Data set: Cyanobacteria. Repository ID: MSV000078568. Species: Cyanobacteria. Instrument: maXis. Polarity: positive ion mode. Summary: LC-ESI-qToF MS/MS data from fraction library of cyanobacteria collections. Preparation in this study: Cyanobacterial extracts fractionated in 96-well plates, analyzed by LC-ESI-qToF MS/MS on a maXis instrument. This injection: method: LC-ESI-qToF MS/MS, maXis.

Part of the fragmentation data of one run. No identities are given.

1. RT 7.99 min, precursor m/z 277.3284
mz,intensity
70.9928,52
140.9521,65
149.0280,66
157.0944,45
210.7939,42
237.2179,100
239.1628,58
251.1283,54
255.1298,49
275.1956,47

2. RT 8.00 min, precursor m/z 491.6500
mz,intensity
237.2208,34
311.1847,19
334.2699,19
335.2792,22
343.2174,25
370.2500,63
371.2525,49
372.2542,44
374.2625,18
434.2655,23
452.2525,55
453.2609,32
453.3299,19
454.2545,68
455.2530,24
473.4331,100
474.4395,32
489.3596,44

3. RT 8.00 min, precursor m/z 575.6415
mz,intensity
185.1321,4
233.1179,4
235.1243,4
243.1706,4
279.2055,4
295.1521,5
295.2081,8
298.9863,4
299.1946,100
300.1965,23
301.1998,6
314.2354,4
324.1994,4
357.2727,4
437.3303,4
447.2270,4
459.1506,4
504.2676,4

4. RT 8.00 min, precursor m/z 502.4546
mz,intensity
299.1941,5
334.2738,4
348.2830,5
349.2867,4
370.2545,9
371.2571,8
372.2418,5
384.2652,5
385.2714,3
407.2501,3
422.2431,3
430.2919,9
432.2023,3
466.2694,100
467.2707,27
468.2646,22
469.2702,7
500.3260,4

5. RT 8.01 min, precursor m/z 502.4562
mz,intensity
144.1004,12
334.2656,6
348.2892,9
368.2388,6
370.2462,23
371.2484,6
372.2473,8
384.2661,11
385.2672,6
406.2410,10
430.2917,8
431.2900,11
466.2693,100
467.2728,21
468.2690,25
469.2661,11
500.2139,10
500.2780,8

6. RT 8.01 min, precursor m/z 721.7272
mz,intensity
111.0291,28
150.0597,33
181.0313,31
206.1507,35
213.0242,27
292.1611,48
306.1672,39
333.2496,56
391.2267,41
435.2330,31
463.3342,29
576.3369,61
578.3326,31
608.3363,38
621.3328,38
675.4191,100
677.4349,34
719.2699,28

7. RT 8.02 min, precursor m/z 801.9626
mz,intensity
176.0229,5
193.0529,6
293.1768,71
294.1836,11
311.1877,61
312.1900,5
313.1886,6
316.9218,4
329.1968,19
353.2771,7
419.3106,5
547.3348,15
547.4024,100
548.4056,31
549.4118,9
550.4276,5
654.3128,4
664.2994,5

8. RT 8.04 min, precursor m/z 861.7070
mz,intensity
196.1644,18
299.2027,25
418.2212,27
430.2972,17
504.4427,17
522.3681,17
607.4538,16
718.4208,22
735.4210,29
779.4086,25
780.4393,28
781.4208,22
797.3469,100
798.3481,26
799.3451,70
800.3400,51
815.3447,28
859.3432,61

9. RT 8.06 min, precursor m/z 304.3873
mz,intensity
135.0503,74
147.1201,76
161.1328,76
164.9489,80
183.9832,91
201.0239,100
201.1255,72
201.1678,98
205.0500,68
224.9395,70
229.1610,94
231.0747,85
241.2166,100
241.9619,72
257.1967,83
274.1733,74
285.2176,89
299.2960,72

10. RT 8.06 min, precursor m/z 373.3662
mz,intensity
67.0816,64
147.1152,90
207.2011,61
211.2072,80
239.1843,81
258.2764,67
292.2297,64
293.1750,75
294.1684,61
305.2705,65
311.1906,100
321.8754,72
329.2389,67
336.1855,78
350.7659,87
367.1916,70
371.2469,62
371.2994,96

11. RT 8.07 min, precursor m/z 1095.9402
mz,intensity
440.2534,4
462.2376,25
463.2401,9
464.2343,6
465.2394,2
486.2843,3
522.2593,100
523.2614,23
524.2582,32
525.2584,10
558.2366,92
558.3766,5
559.2382,26
559.3801,4
560.2333,60
561.2360,22
562.2299,13
563.2381,2

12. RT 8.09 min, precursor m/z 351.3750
mz,intensity
145.0542,37
210.1502,39
222.1520,36
235.1304,37
237.2220,40
250.0668,38
285.2143,36
308.1490,43
311.1534,70
311.2760,35
313.2092,39
313.3049,35
327.1531,58
331.1589,35
331.2983,39
332.1808,38
340.1227,38
349.1821,100
